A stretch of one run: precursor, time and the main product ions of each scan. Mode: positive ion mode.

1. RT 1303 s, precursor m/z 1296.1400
1263.0061 135; 1261.7831 33; 1260.9659 999; 1246.9614 272; 1172.9811 238; 1158.9275 40

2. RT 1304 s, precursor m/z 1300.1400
1267.0414 125; 1265.8363 38; 1264.9858 999; 1263.8285 52; 1250.9814 276; 1250.1661 36; 1177.0710 227; 1176.0498 31; 1162.9669 44

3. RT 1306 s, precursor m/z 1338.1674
1320.7273 63; 1308.9336 45; 1280.1023 33; 1279.2885 39; 1277.7854 31; 1264.2898 36; 1249.9604 999; 1234.3762 36; 1202.7975 47; 1180.5201 31; 1161.7649 47; 1159.9183 65; 1115.9542 31; 1101.0333 74; 1074.0708 97; 1054.6329 44; 504.0262 41

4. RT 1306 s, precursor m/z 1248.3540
1161.9161 174; 1160.8785 999; 1160.1146 40; 1159.0527 53; 1086.9019 128; 1073.8943 81; 1072.8441 248; 1070.9802 46; 1027.0172 170; 1025.1305 67; 998.6802 135; 953.8802 43; 952.9863 99; 925.8652 56; 817.9045 70; 745.0241 47; 669.8992 55; 489.1038 44

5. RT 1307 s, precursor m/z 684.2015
475.0036 62; 429.0886 351; 418.9946 38; 400.9843 139; 359.0284 467; 355.0697 607; 341.0176 999; 299.0613 94; 285.0096 121; 281.0511 176; 266.9990 103; 239.0951 94; 225.0428 191; 223.0637 58; 221.0843 423; 207.0323 121; 149.0448 220; 147.0657 105

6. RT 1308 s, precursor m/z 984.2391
836.8260 401; 744.6612 411; 669.6302 522; 649.3807 382; 601.9370 397; 497.1077 428; 453.3683 380; 356.0659 666; 355.0684 999; 303.9483 337; 285.0096 408; 281.0488 532; 266.9991 484; 202.8098 379; 172.0417 372

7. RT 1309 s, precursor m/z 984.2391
966.6271 159; 877.0416 140; 446.9985 177; 446.0704 609; 445.0120 570; 431.1039 331; 429.2125 371; 373.0622 217; 372.1629 209; 371.1203 566; 357.0688 348; 355.9916 228; 355.0768 999; 342.9903 258; 297.0613 158; 283.0140 239; 281.0661 483; 267.0238 197

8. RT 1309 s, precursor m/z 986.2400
968.5504 681; 950.9278 326; 941.8035 262; 940.2468 575; 876.8869 247; 758.1956 328; 431.1649 375; 373.2283 999; 372.1417 755; 371.2066 604; 359.1685 327; 358.0964 658; 357.1894 565; 356.1804 435; 355.2455 860; 342.0919 585; 341.3721 305; 253.2537 405

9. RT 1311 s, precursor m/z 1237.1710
1221.0255 97; 1204.9650 228; 1204.3572 60; 1202.8947 999; 1188.8804 887; 1130.9097 36; 1114.8748 258; 1100.8942 423; 1100.0535 62; 1026.9843 80; 1026.0740 41; 1012.8778 64

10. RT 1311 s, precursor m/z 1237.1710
1219.8375 91; 1203.9833 243; 1203.0177 39; 1202.0198 749; 1201.3967 180; 1187.8831 999; 1130.0548 36; 1113.9911 269; 1113.0092 56; 1099.8656 414; 1099.0515 63; 1025.9484 81; 1011.9225 57; 1010.8915 30

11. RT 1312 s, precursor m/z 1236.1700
1219.2157 59; 1218.5486 56; 1203.0513 229; 1201.8821 63; 1201.0481 819; 1200.4447 139; 1187.7319 36; 1186.9532 999; 1129.0959 53; 1112.9435 279; 1098.9358 559; 1025.0071 142; 1010.9211 53

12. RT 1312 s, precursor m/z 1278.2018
1264.5284 362; 1262.1505 337; 1260.7277 442; 1250.8323 490; 1243.3125 999; 1237.8882 214; 1227.0483 380; 1218.9183 509; 1200.8954 731; 1193.9290 194; 1191.1976 585; 1166.9005 184; 1133.8130 279; 1102.7848 204; 1097.7792 312; 1067.0093 545; 1058.5425 556; 998.5007 499

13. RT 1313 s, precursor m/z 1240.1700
1223.1660 88; 1222.5138 63; 1206.7871 275; 1205.0751 557; 1204.4185 199; 1191.0681 999; 1190.0807 88; 1132.7134 41; 1116.9484 244; 1116.2817 51; 1115.0741 54; 1102.8921 363; 1101.8003 71; 1100.9884 60; 1027.9886 36; 1015.0010 45; 1014.3165 33

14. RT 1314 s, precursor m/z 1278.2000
1278.1836 999; 1242.3976 219; 1241.6788 144; 1220.1661 333; 1189.9689 107; 1188.3007 60; 1157.8182 29; 818.6598 54; 803.8140 60; 794.9654 28; 701.6944 49; 611.4943 107; 489.3253 50

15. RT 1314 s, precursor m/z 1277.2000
1259.9370 279; 1239.4812 161; 1216.9044 317; 1205.3888 228; 1188.9849 999; 1188.1996 186; 1187.0764 276; 1185.9731 158; 1184.2325 282; 1176.1702 247; 1172.8363 429; 1161.6295 244; 1115.0192 219; 1103.8601 150; 1101.0466 344; 1035.7811 184; 818.0760 172; 308.9845 203

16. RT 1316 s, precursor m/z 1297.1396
1280.8121 64; 1264.9486 226; 1262.8557 999; 1248.7611 273; 1174.8575 260; 1173.9264 37; 1160.8118 42

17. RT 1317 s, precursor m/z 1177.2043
1160.7346 999; 1144.9758 766; 1143.8033 80; 1143.0769 760; 1128.9742 672; 1089.8842 166; 1054.9965 446; 1041.0015 345; 980.9041 126; 952.8788 234; 845.0363 62; 817.9383 106; 728.8588 54; 673.8268 52; 668.8550 86; 642.8616 53; 612.9455 111; 327.9039 93

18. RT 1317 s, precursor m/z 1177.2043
1160.2708 486; 1159.6584 520; 1144.1860 999; 1142.1852 939; 1141.4161 440; 1128.1422 963; 1116.9902 157; 1088.9840 846; 1087.8616 177; 1086.9287 158; 1054.1327 510; 1040.0648 425; 1015.9076 172; 1000.8931 272; 998.9406 176; 966.0232 335; 951.8993 255; 925.0282 161

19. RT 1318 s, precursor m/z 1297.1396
1279.9769 37; 1263.9764 134; 1263.3359 61; 1262.0176 999; 1261.3248 157; 1247.9584 252; 1173.9268 231; 1173.0787 34

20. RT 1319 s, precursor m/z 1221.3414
1186.1268 999; 1185.4049 411; 1132.7656 44; 504.0417 164; 503.1237 197; 445.0240 55; 430.0055 298; 428.9579 286; 371.1560 107; 356.0420 113; 354.9932 287; 341.9777 152; 341.0421 158; 325.0320 66; 282.0610 45; 281.0358 165; 267.0102 84; 250.8842 61

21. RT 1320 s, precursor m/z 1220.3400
1185.3418 999; 1184.6470 835; 1169.1628 49; 1168.4130 70; 741.2382 50; 725.2179 63; 518.9846 51; 503.0320 553; 445.0345 129; 429.0698 863; 371.2037 175; 358.6948 107; 355.1191 793; 341.0473 382; 325.0066 142; 299.2697 84; 280.9918 199; 266.9369 89

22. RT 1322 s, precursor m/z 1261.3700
1243.0205 65; 1214.0898 60; 1207.8843 105; 1200.5509 56; 1173.8917 149; 1172.9440 999; 1084.8745 68; 1025.1270 103; 816.2780 73; 802.8718 82; 721.0609 140; 668.9109 37

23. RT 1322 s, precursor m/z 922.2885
429.0881 115; 415.0364 46; 371.1012 49; 359.0282 229; 355.0695 999; 341.0174 472; 299.0612 164; 285.0095 241; 281.0510 329; 266.9986 242; 225.0426 64; 223.0635 120; 221.0843 42; 207.0323 41; 149.0446 93; 147.0657 43

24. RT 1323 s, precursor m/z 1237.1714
1220.6823 286; 1204.9717 216; 1203.8535 52; 1202.9403 615; 1189.8458 65; 1188.9119 999; 1187.8199 42; 1131.1083 610; 1130.4706 320; 1128.8967 37; 1114.9712 564; 1113.7799 61; 1100.8832 508; 1100.1002 111; 1027.0002 112; 1025.9111 41; 966.9940 36; 938.9270 39

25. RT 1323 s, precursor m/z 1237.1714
1221.7793 34; 1219.9976 270; 1204.0066 183; 1202.0847 504; 1189.2826 40; 1188.0369 999; 1187.3981 115; 1130.0016 761; 1129.1539 158; 1114.0167 414; 1113.0746 72; 1099.9303 435; 1099.0244 97; 1025.9153 152; 1025.0471 36; 1011.9177 53; 877.9434 51

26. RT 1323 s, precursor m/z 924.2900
361.0253 125; 360.0282 127; 359.0283 222; 357.0673 596; 356.0699 484; 355.0693 999; 343.0155 224; 342.0186 191; 341.0166 488; 299.0610 185; 285.0092 293; 283.0466 103; 281.0507 381; 268.9948 109; 267.9995 103; 266.9984 273; 223.0635 179; 149.0447 177

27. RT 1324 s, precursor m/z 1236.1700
1219.0233 214; 1217.9979 83; 1202.9531 174; 1200.9904 302; 1199.8969 32; 1187.7717 32; 1186.8761 999; 1129.7235 39; 1128.8951 639; 1112.9335 405; 1098.9539 484; 1024.9717 110; 1010.7939 101

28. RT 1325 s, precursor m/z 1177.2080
1161.2128 224; 1160.4316 111; 1145.2028 236; 1144.5198 110; 1143.2311 60; 1142.1615 31; 1129.1001 999; 1071.2122 167; 1055.1443 215; 1053.8115 42; 1041.0234 332; 1040.0098 115; 967.1083 73; 953.1635 51; 907.0599 32; 906.3419 34; 819.0333 69; 745.1337 37

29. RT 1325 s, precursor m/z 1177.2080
1160.0538 364; 1144.0615 407; 1143.4431 128; 1142.0099 44; 1127.9425 999; 1127.0490 67; 1088.7877 55; 1071.8219 44; 1070.2134 138; 1069.3456 74; 1053.8806 545; 1039.8882 728; 998.4649 47; 966.0073 264; 951.8582 210; 905.9697 50; 877.7619 49; 756.9556 63

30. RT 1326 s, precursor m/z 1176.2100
1159.7118 47; 1158.9114 376; 1142.8447 355; 1141.0094 54; 1126.8678 999; 1087.8442 39; 1068.9774 109; 1052.9072 231; 1038.8582 518; 1038.2329 77; 964.8995 155; 950.9149 98; 905.0663 42; 745.9620 36

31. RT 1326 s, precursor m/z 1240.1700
1223.5966 45; 1222.9167 259; 1221.8766 57; 1206.8871 150; 1204.9548 510; 1190.8895 999; 1189.6013 90; 1133.0452 455; 1132.2549 162; 1131.2469 97; 1116.9772 381; 1116.0103 79; 1114.8116 42; 1102.9163 396; 1100.9491 48; 1029.0354 69; 1028.0214 49; 1014.9000 62

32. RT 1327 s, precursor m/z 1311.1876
1295.6168 58; 1277.2380 393; 1276.5541 140; 1263.1304 316; 1227.3477 509; 1224.1010 108; 1206.3851 115; 1205.1576 162; 1204.4440 211; 1202.0986 71; 1198.0884 91; 1188.9110 999; 1179.5231 134; 1135.6909 63; 1115.0559 87; 1101.0563 77; 572.3065 76; 491.4666 70

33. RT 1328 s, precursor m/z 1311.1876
1294.9501 107; 1293.0588 150; 1278.0280 55; 1276.1647 557; 1274.8698 117; 1273.7924 69; 1251.3302 60; 1242.0833 44; 1226.8608 68; 1226.2563 999; 1222.7719 136; 1215.3860 46; 1204.1052 173; 1187.9315 634; 1174.0619 169; 1062.0199 64; 982.8170 98; 981.8585 49

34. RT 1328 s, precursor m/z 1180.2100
1162.9103 274; 1161.6121 161; 1147.1709 256; 1146.3568 111; 1144.7557 898; 1130.9934 999; 1130.0815 223; 1094.8613 64; 1071.2148 89; 1057.0397 193; 1056.2275 123; 1054.9224 124; 1042.9261 480; 1042.0797 155; 968.9650 185; 954.9962 176; 834.9982 73; 820.9094 71

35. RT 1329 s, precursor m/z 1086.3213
1053.8961 75; 1052.1918 282; 1038.0950 999; 1036.9845 221; 504.0157 351; 502.9832 405; 446.0908 71; 445.1404 106; 430.0242 413; 429.0360 483; 371.0954 154; 355.9947 288; 354.9899 957; 341.9584 86; 340.9369 130; 282.0534 121; 280.9852 423; 266.9854 110

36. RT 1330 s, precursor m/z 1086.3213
1069.9098 162; 1068.8485 46; 1051.0267 302; 1036.9995 755; 1035.3617 66; 982.0009 91; 576.9738 101; 519.1052 48; 502.9640 508; 445.0372 136; 429.0341 679; 371.0021 139; 355.0420 999; 340.8979 165; 324.8664 69; 298.9273 50; 280.9679 358; 266.8819 100

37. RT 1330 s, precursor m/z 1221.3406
1187.1121 999; 1185.8143 344; 1176.5636 135; 1171.1449 66; 1117.1405 71; 1108.3290 53; 1083.5055 127; 875.5478 113; 856.0792 153; 597.8551 153; 579.2601 165; 504.1357 111; 503.0877 165; 429.0999 346; 371.1390 44; 355.1164 322; 281.0983 152; 267.9344 93

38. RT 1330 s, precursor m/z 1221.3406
1186.1046 999; 1185.2393 100; 1184.5803 307; 1169.8247 170; 1115.2711 64; 1034.6932 60; 578.2130 57; 519.1295 68; 504.1345 157; 445.1321 256; 370.9882 60; 356.0533 176; 355.0529 270; 341.9958 291; 341.0636 58; 282.1205 55; 280.9896 137; 265.0576 71

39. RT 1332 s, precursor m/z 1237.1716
1221.1110 406; 1220.3872 103; 1205.0634 283; 1203.9720 52; 1202.9901 687; 1189.0547 999; 1188.2808 156; 1131.0889 212; 1116.9871 50; 1115.0729 444; 1114.4219 158; 1113.2417 61; 1101.0905 540; 1100.4613 215; 1027.0142 105; 1025.8492 87; 1012.9763 82; 967.1019 48

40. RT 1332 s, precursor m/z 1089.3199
1072.0801 396; 1055.8271 926; 1054.2286 151; 1040.0970 999; 985.1661 91; 577.8079 156; 505.1418 189; 504.1650 334; 503.1622 176; 431.1149 275; 430.0895 127; 429.1203 194; 357.0150 437; 356.0700 307; 355.0936 499; 342.1816 107; 341.1740 103; 267.9727 113

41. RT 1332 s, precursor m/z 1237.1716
1219.9253 613; 1203.9656 205; 1201.8969 431; 1188.8651 71; 1187.8029 999; 1130.0880 188; 1129.2648 61; 1115.9983 39; 1114.0419 275; 1113.3964 129; 1099.7040 590; 1025.8046 135; 1024.9078 33; 1011.7750 116; 937.9556 39

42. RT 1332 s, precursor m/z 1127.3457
1110.7120 838; 1109.5328 874; 1093.2555 312; 1092.4166 203; 1075.6826 396; 1070.4364 737; 1065.3792 319; 1039.9224 999; 1038.8903 197; 966.2983 504; 964.9214 521; 952.0059 454; 903.7049 770; 830.3517 461; 742.8006 333; 503.1069 469; 476.2569 208; 475.4762 478

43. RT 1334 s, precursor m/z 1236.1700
1219.6169 53; 1218.9940 448; 1218.0049 70; 1203.0896 304; 1202.1799 84; 1200.9888 512; 1200.0764 121; 1187.0149 999; 1129.0239 138; 1115.1580 84; 1112.9547 400; 1099.0269 692; 1040.9738 32; 1024.9539 169; 1010.9730 122; 965.2518 43; 922.8339 36; 816.7833 32

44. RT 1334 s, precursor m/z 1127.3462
1109.6748 107; 1091.8329 53; 1077.5823 65; 1076.8198 51; 1064.5823 84; 1039.0120 999; 1036.8190 53; 1009.1562 51; 964.7999 245; 951.0982 158; 937.8715 71; 892.6919 47; 875.8613 58; 831.0486 51; 816.9465 68; 696.9883 69; 683.0982 53; 682.4364 78

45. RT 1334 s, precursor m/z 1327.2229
1293.1040 570; 1291.6958 70; 1277.0259 999; 1268.9987 75; 1221.0305 376; 1205.0055 193; 1203.1442 260; 1188.8326 765; 1174.9430 66; 1131.0680 176; 1114.9641 247; 1100.8397 288; 1099.7808 178; 1086.7878 100; 1027.1573 66; 1012.9385 79; 924.8437 94; 489.9967 69

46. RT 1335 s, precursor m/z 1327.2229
1327.2400 105; 1318.7961 93; 1291.9536 514; 1276.8767 90; 1275.9117 999; 1261.9333 85; 1221.3931 103; 1220.0581 288; 1218.0962 95; 1203.7928 176; 1202.0604 177; 1187.9626 785; 1186.8357 83; 1113.9790 443; 1099.9681 285; 1086.1006 93; 966.0620 86; 965.0386 132

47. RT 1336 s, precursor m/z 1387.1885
1353.6786 31; 1352.9685 448; 1339.3059 32; 1338.1487 41; 1336.9062 999; 1280.8859 109; 1264.9961 255; 1264.0936 104; 1263.0282 213; 1248.9355 552; 1248.2659 188; 1190.9878 129; 1190.0916 48; 1175.0210 151; 1174.2062 30; 1160.7565 237

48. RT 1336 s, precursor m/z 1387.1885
1352.1798 214; 1351.5253 136; 1336.0862 999; 1335.4821 146; 1297.3657 37; 1280.0250 87; 1279.3400 69; 1264.1351 204; 1263.5162 150; 1262.1285 130; 1247.9790 679; 1247.2310 213; 1190.1268 175; 1176.0084 60; 1174.0146 149; 1173.3730 117; 1159.9404 137; 1159.0594 40

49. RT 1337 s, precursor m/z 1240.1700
1223.0045 555; 1221.9772 95; 1207.6149 42; 1206.7971 585; 1204.9417 533; 1191.0840 999; 1190.1456 110; 1132.9880 75; 1131.8865 54; 1131.2225 48; 1116.8473 534; 1102.8531 559; 1101.9026 177; 1101.0072 49; 1029.0658 40; 1028.4124 140; 1014.7759 136; 1013.0543 49

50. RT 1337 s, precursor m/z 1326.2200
1291.1213 675; 1275.9678 104; 1275.0736 987; 1238.2358 114; 1235.9167 122; 1219.0554 312; 1203.0288 196; 1201.1952 288; 1187.6292 107; 1186.8438 999; 1172.9803 264; 1129.2372 130; 1113.0415 410; 1099.0005 493; 1025.0739 183; 1010.9083 141; 996.9780 173; 922.9482 104

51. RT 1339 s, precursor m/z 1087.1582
1070.9729 780; 1054.9480 999; 1053.8185 78; 966.9299 200; 892.9501 42

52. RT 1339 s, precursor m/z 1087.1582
1069.9943 649; 1069.1215 73; 1053.8754 999; 965.8777 206

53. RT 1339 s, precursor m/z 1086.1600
1069.6394 31; 1068.8662 631; 1052.8788 999; 964.8427 272

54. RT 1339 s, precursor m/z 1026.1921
743.9759 217; 729.9224 999; 728.9216 407; 655.9053 289; 595.9390 443; 594.9385 259; 535.9697 272; 534.9708 268; 461.9505 151; 460.9479 220; 401.9870 159; 400.9846 249; 281.0505 208; 239.0952 177; 225.0421 176; 221.0843 576; 149.0448 831; 147.0656 380

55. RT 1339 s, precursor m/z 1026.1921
1009.8814 118; 993.9991 999; 993.0969 124; 905.9431 277; 905.0132 50; 831.9625 31

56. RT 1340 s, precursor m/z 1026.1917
742.9731 297; 728.9218 999; 668.9573 207; 654.9052 280; 608.9880 147; 594.9368 462; 534.9702 381; 475.0032 88; 460.9493 354; 400.9846 263; 359.0262 81; 341.0161 197; 299.0592 78; 281.0518 263; 225.0426 142; 221.0843 515; 149.0447 652; 147.0656 387

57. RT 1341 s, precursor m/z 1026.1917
1008.8409 155; 992.9924 999; 992.3635 205; 904.9087 395; 830.8859 36; 816.9620 40

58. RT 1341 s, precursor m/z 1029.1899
1012.1588 116; 1011.4252 34; 995.9833 999; 908.0263 260; 907.0710 65

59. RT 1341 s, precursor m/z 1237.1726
1237.1742 217; 1221.1050 282; 1204.8956 375; 1203.1031 475; 1190.9232 180; 1189.1631 999; 1179.7391 55; 1130.9806 78; 1114.9457 367; 1112.8851 144; 1100.9564 817; 1027.0482 159; 1011.0820 57; 952.8768 52; 938.8372 150; 892.8007 62; 802.8701 52; 730.8770 216

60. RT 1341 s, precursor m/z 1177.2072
1160.8538 292; 1144.9786 122; 1143.9290 35; 1143.0333 999; 1142.3180 172; 1128.9718 446; 1128.3627 86; 1054.9749 204; 1040.9364 315; 1040.1034 66; 1038.9830 39; 967.0188 108; 952.9765 80; 951.9100 35; 878.9280 31

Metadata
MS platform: LTQ Velos ETD
Run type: blank
Method: LC-MS/MS lipidomics positive mode
Dataset: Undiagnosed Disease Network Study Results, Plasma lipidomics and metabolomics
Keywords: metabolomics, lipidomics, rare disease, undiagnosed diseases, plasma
